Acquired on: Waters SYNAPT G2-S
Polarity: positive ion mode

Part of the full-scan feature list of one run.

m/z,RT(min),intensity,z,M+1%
103.039,5.87,1.5e4,1,5
102.091,5.87,3.7e3,-,-
132.077,5.88,7.5e4,1,5
263.146,5.88,2.7e3,-,-
447.091,5.96,6.9e3,1,24
124.087,6.00,6.7e3,1,9
290.149,6.03,2.7e3,1,17
144.102,6.07,4.7e3,1,14
118.061,6.08,2.6e3,-,-
190.118,6.10,2.8e3,1,16
189.087,6.12,3.4e3,1,12
146.092,6.15,2.9e4,1,6
297.145,6.17,9.6e5,1,13
192.102,6.17,1.5e4,1,14
253.154,6.17,6.4e3,1,15
255.134,6.17,5.5e3,1,14
210.112,6.17,4.2e3,1,12
129.066,6.17,2.8e3,1,5
194.118,6.17,2.8e3,-,-
592.296,6.22,3.2e3,1,32
365.105,6.23,2.0e4,1,12
381.078,6.23,1.4e4,1,14
127.039,6.23,2.6e3,1,11
176.103,6.25,1.1e4,1,6
298.092,6.27,2.7e3,1,16
241.155,6.28,4.3e3,-,-
229.155,6.30,8.6e4,1,10
226.107,6.34,1.4e4,1,12
301.150,6.34,7.1e3,1,14
284.171,6.37,5.9e3,1,21
295.128,6.42,5.2e3,1,15
448.060,6.42,3.9e3,1,18
313.139,6.42,3.7e3,1,13
432.086,6.42,3.0e3,1,18
335.073,6.42,2.8e3,-,-
231.170,6.44,2.9e4,1,11
160.108,6.44,4.3e3,1,9
200.103,6.44,2.7e3,-,-
217.129,6.46,4.4e4,1,9
127.050,6.48,6.1e3,1,6
259.092,6.48,3.6e3,1,16
171.113,6.52,2.8e3,1,12
526.175,6.52,2.8e3,1,19
146.118,6.57,1.9e4,1,8
275.069,6.59,2.6e3,-,-
176.128,6.62,7.6e3,1,11
130.050,6.62,2.8e3,1,10
350.101,6.67,4.6e3,-,-
453.143,6.67,2.5e3,-,-
187.108,6.69,3.0e3,1,11
252.144,6.71,3.4e3,1,14
160.133,6.72,1.1e5,1,7
101.060,6.72,9.1e3,1,5
217.155,6.75,2.8e4,1,10
294.145,6.77,1.1e4,1,16
259.165,6.77,4.5e3,1,14
340.186,6.79,3.2e3,1,21
170.092,6.80,1.3e4,1,8
281.150,6.80,1.1e4,1,18
288.228,6.80,6.5e3,1,16
203.139,6.80,4.7e3,1,14
145.050,6.84,2.7e3,1,12
325.112,6.84,2.6e3,-,-
258.110,6.86,2.8e4,1,10
104.107,6.86,1.1e4,1,5
189.123,6.91,6.1e3,-,-
267.202,6.96,1.4e4,-,-
168.077,6.98,4.7e3,1,10
316.175,7.02,2.9e3,1,17
266.160,7.04,8.4e3,-,-
311.160,7.04,3.4e3,1,19
342.155,7.06,6.3e3,1,15
365.105,7.07,1.0e4,1,14
381.079,7.07,8.7e3,1,14
533.259,7.11,3.1e3,1,16
353.134,7.11,2.6e3,1,19
267.134,7.12,1.9e6,1,12
130.086,7.12,6.8e3,-,-
126.091,7.12,4.5e3,1,9
223.144,7.12,3.2e3,1,18
318.191,7.14,7.2e3,1,16
172.097,7.14,7.1e3,1,9
225.123,7.14,3.3e3,1,12
230.122,7.21,2.7e3,-,-
262.128,7.24,5.1e3,1,13
229.130,7.24,4.9e3,1,11
182.081,7.29,2.8e4,1,10
304.176,7.36,3.6e4,1,14
196.097,7.36,1.8e4,1,10
422.144,7.38,5.0e3,1,21
392.134,7.41,1.3e4,1,23
382.077,7.43,1.7e4,1,19
361.171,7.43,2.7e3,-,-
289.150,7.44,1.2e4,-,-
283.042,7.46,4.7e3,-,-
328.139,7.46,3.5e3,1,17
229.118,7.50,2.4e4,-,-
248.113,7.50,1.5e4,1,12
256.082,7.50,3.7e3,1,13
266.124,7.50,3.4e3,-,-
382.076,7.58,2.7e4,1,15
206.045,7.58,1.3e4,1,10
132.066,7.58,2.8e3,-,-
334.185,7.59,7.0e3,1,18
305.076,7.59,3.7e3,1,17
189.087,7.64,4.6e3,1,10
124.087,7.64,3.1e3,1,9
286.139,7.66,1.9e4,1,14
255.064,7.68,2.8e3,-,-
332.170,7.70,2.8e3,-,-
130.050,7.71,4.9e3,1,6
212.053,7.71,3.3e3,1,11
241.129,7.75,2.4e4,1,9
284.043,7.75,3.1e3,-,-
437.238,7.76,4.1e3,1,27
413.238,7.76,3.7e3,1,30
170.092,7.76,3.6e3,-,-
343.161,7.76,3.5e3,-,-
290.159,7.78,6.5e4,1,12
314.123,7.78,1.7e4,1,14
121.065,7.78,5.5e3,1,14
138.091,7.78,4.7e3,1,12
255.133,7.84,8.1e4,1,11
210.112,7.84,6.8e3,1,13
226.107,7.84,6.1e3,-,-
447.091,7.84,2.7e3,-,-
175.071,7.88,5.9e3,1,10
356.133,7.91,5.9e3,1,18
276.144,7.93,7.3e4,1,10
262.128,7.93,2.8e4,1,11
227.113,7.93,5.4e3,1,10
210.087,7.93,2.6e3,1,11
259.140,7.95,4.4e3,1,19
334.185,7.98,4.0e3,1,15
176.066,8.02,4.9e3,1,7
252.072,8.02,4.3e3,1,18
178.071,8.03,4.8e3,1,11
160.060,8.03,2.9e3,1,6
114.055,8.05,4.0e3,1,4
178.950,8.05,3.4e3,-,-
453.124,8.07,3.3e4,1,18
259.129,8.07,1.4e4,1,10
213.123,8.07,5.9e3,1,13
277.093,8.10,4.5e3,1,19
303.155,8.15,2.9e3,-,-
306.154,8.18,6.7e3,1,16
473.175,8.18,5.3e3,-,-
177.039,8.22,3.0e3,-,-
365.173,8.25,1.6e4,1,16
205.082,8.27,2.9e3,1,7
467.249,8.28,2.7e4,1,21
350.180,8.30,2.8e3,1,35
178.950,8.32,3.9e3,-,-
261.144,8.34,1.9e4,1,12
298.052,8.38,1.4e4,1,10
351.158,8.38,5.8e3,-,-
245.113,8.40,6.5e3,1,18
297.144,8.42,9.9e4,1,12
254.102,8.42,4.8e3,1,24
473.175,8.45,1.5e4,1,20
325.112,8.45,4.5e3,1,19
274.103,8.45,2.5e3,1,15
332.156,8.47,4.5e3,1,17
527.156,8.47,3.9e3,1,26
172.108,8.47,3.8e3,1,8
543.130,8.47,3.4e3,1,21
319.149,8.47,3.3e3,1,15
163.060,8.47,2.9e3,-,-
203.150,8.48,5.7e4,1,8
695.233,8.48,4.5e3,-,-
145.060,8.48,3.9e3,1,9
116.070,8.48,3.1e3,-,-
158.128,8.48,2.8e3,-,-
191.066,8.50,8.3e3,1,9
248.112,8.50,7.5e3,1,12
271.103,8.50,2.8e3,-,-
363.014,8.59,4.5e3,-,-
707.995,8.60,1.5e4,1,22
593.001,8.60,1.2e4,1,24
822.989,8.60,8.7e3,1,28
478.008,8.60,6.3e3,-,-
248.021,8.60,6.0e3,1,5
650.497,8.60,4.2e3,1,60
535.503,8.60,3.5e3,1,53
765.492,8.60,3.5e3,1,78
332.156,8.65,3.1e3,-,-
271.103,8.67,2.6e3,1,13
241.031,8.70,1.5e4,1,9
151.983,8.70,4.5e3,-,-
333.140,8.75,5.2e3,1,17
309.165,8.77,4.9e3,1,12
291.154,8.77,3.2e3,1,14
295.150,8.90,5.0e3,1,13
203.150,8.95,2.7e4,1,9
333.140,8.95,2.1e4,1,12
279.686,8.95,2.6e3,-,-
353.112,8.99,6.2e3,1,6
239.139,8.99,3.6e3,1,14
287.135,8.99,2.6e3,-,-
225.123,9.02,1.2e5,1,10
130.086,9.02,4.8e4,1,6
250.093,9.04,6.4e3,1,15
399.144,9.04,5.5e3,1,18
319.161,9.07,4.4e3,1,18
247.140,9.11,3.9e3,-,-
358.113,9.12,3.6e3,1,17
182.081,9.12,3.3e3,-,-
134.027,9.14,4.8e3,1,6
219.134,9.14,4.8e3,1,14
223.075,9.14,4.7e3,1,13
360.362,9.17,3.2e3,1,28
180.088,9.22,4.6e3,1,8
837.299,9.26,4.5e3,1,32
291.155,9.27,4.7e3,-,-
309.166,9.29,7.2e3,1,15
348.140,9.29,3.5e3,-,-
341.047,9.32,3.3e3,-,-
526.127,9.36,3.0e3,1,26
469.105,9.39,1.4e4,1,16
254.102,9.44,7.2e3,1,15
262.140,9.46,7.8e3,1,13
341.047,9.46,3.1e3,-,-
205.155,9.47,3.0e3,-,-
297.145,9.49,1.1e5,1,12
534.098,9.51,3.0e3,1,28
469.105,9.52,2.9e4,1,16
507.060,9.52,2.6e3,1,18
242.161,9.54,1.2e4,1,15
226.108,9.54,5.6e3,-,-
114.066,9.58,3.4e3,-,-
260.171,9.58,3.1e3,-,-
175.119,9.59,6.3e3,1,10
215.018,9.61,3.7e3,-,-
423.007,9.63,1.6e4,1,13
404.997,9.63,5.3e3,1,14
230.981,9.63,4.7e3,1,6
615.034,9.63,3.9e3,1,21
637.003,9.64,1.1e4,1,33
444.978,9.64,1.1e4,1,26
829.031,9.64,4.8e3,1,37
329.990,9.64,2.6e3,-,-
621.026,9.66,5.0e4,-,-
389.019,9.66,4.2e4,1,23
623.025,9.66,1.8e4,-,-
371.009,9.66,1.0e4,1,25
533.001,9.66,5.4e3,2,65
436.987,9.66,4.6e3,2,87
426.003,9.66,4.3e3,2,51
418.014,9.66,4.0e3,-,-
639.999,9.66,4.0e3,2,68
658.974,9.66,3.9e3,1,63
239.040,9.66,3.8e3,-,-
640.999,9.66,3.5e3,2,52
651.983,9.66,2.6e3,2,67
407.030,9.72,1.1e5,1,21
813.053,9.72,1.6e4,1,51
391.019,9.72,6.1e3,-,-
345.030,9.72,4.0e3,1,31
301.040,9.74,1.1e4,1,23
526.012,9.74,5.6e3,2,59
419.014,9.74,2.6e3,1,27
525.012,9.76,6.4e3,-,-
729.523,9.76,2.8e3,2,62
291.130,9.83,2.9e3,-,-
728.524,9.83,2.6e3,2,115
622.028,9.85,1.9e4,-,-
835.023,9.85,1.5e4,1,69
525.513,9.85,5.0e3,-,-
150.040,9.85,4.7e3,-,-
624.027,9.85,4.5e3,1,37
632.010,9.85,4.4e3,2,103
428.999,9.86,7.0e4,1,43
642.995,9.86,2.3e4,-,-
643.996,9.86,1.7e4,-,-
644.995,9.86,1.4e4,1,36
171.014,9.86,1.1e4,-,-
213.024,9.86,1.0e4,1,21
536.997,9.86,8.5e3,2,67
429.500,9.86,7.9e3,-,-
535.997,9.86,6.9e3,2,90
633.010,9.86,6.3e3,2,66
166.035,9.86,5.6e3,1,20
430.499,9.86,5.3e3,1,22
322.001,9.86,5.2e3,2,53
643.496,9.86,5.2e3,-,-
644.495,9.86,4.5e3,1,40
323.001,9.86,4.0e3,2,31
739.008,9.86,2.9e3,2,140
275.025,9.88,7.4e4,1,18
296.994,9.88,1.3e4,1,32
256.030,9.88,7.3e3,1,26
185.029,9.88,6.1e3,-,-
194.030,9.88,5.8e3,1,21
410.989,9.88,4.4e3,1,42
432.000,9.88,4.3e3,-,-
510.990,9.88,4.1e3,-,-
141.040,9.88,3.5e3,1,18
195.014,9.88,3.0e3,-,-
489.026,9.88,2.6e3,1,35
124.024,9.90,1.3e4,-,-
169.035,9.90,7.3e3,-,-
357.015,9.90,3.8e3,1,31
101.008,9.90,3.2e3,-,-
440.984,9.90,2.6e3,2,58
511.992,9.90,2.6e3,-,-
526.975,9.91,5.6e3,1,38
312.979,9.98,5.8e3,1,21
143.031,9.98,2.5e3,-,-
189.160,10.03,5.2e4,1,9
523.160,10.05,6.2e3,1,31
130.086,10.06,2.1e4,1,8
331.135,10.06,4.3e3,1,29
252.134,10.08,2.7e3,1,20
309.165,10.15,1.8e5,1,11
225.123,10.15,4.0e4,1,11
128.070,10.15,8.3e3,1,7
273.144,10.17,4.1e4,1,12
291.155,10.17,3.8e4,1,13
147.113,10.17,2.8e3,1,13
684.253,10.18,1.7e4,1,23
505.175,10.18,1.2e4,1,21
325.112,10.18,1.2e4,1,12
689.207,10.18,7.2e3,1,20
487.164,10.18,6.4e3,1,17
319.161,10.18,4.5e3,1,17
705.183,10.18,4.2e3,1,16
163.060,10.18,3.9e3,1,9
255.134,10.18,3.6e3,1,21
246.181,10.35,8.0e3,1,12
188.176,10.35,7.5e3,1,11
151.626,10.37,2.9e4,2,17
243.170,10.37,8.1e3,1,14
302.243,10.38,4.3e3,-,-
357.249,10.47,9.8e3,1,22
175.144,10.55,1.6e4,1,10
206.152,11.15,2.8e3,1,9
304.300,11.17,9.1e3,-,-
254.102,11.24,4.8e3,1,17
297.145,11.27,1.3e5,1,13
332.331,11.27,3.5e4,-,-
226.108,11.27,6.2e3,-,-
846.309,11.41,2.5e3,1,32
627.199,11.61,3.1e3,1,24
333.335,11.71,7.8e3,-,-
115.774,13.09,1.1e4,-,-
115.954,13.09,2.9e3,-,-
297.144,13.84,4.8e4,1,13
143.031,17.44,2.9e3,-,-
124.024,17.57,1.1e4,-,-
225.009,17.57,4.7e3,-,-
142.035,17.74,3.0e3,1,15
240.987,18.16,9.2e3,-,-
256.965,18.69,8.7e3,-,-
140.002,19.98,2.6e3,-,-
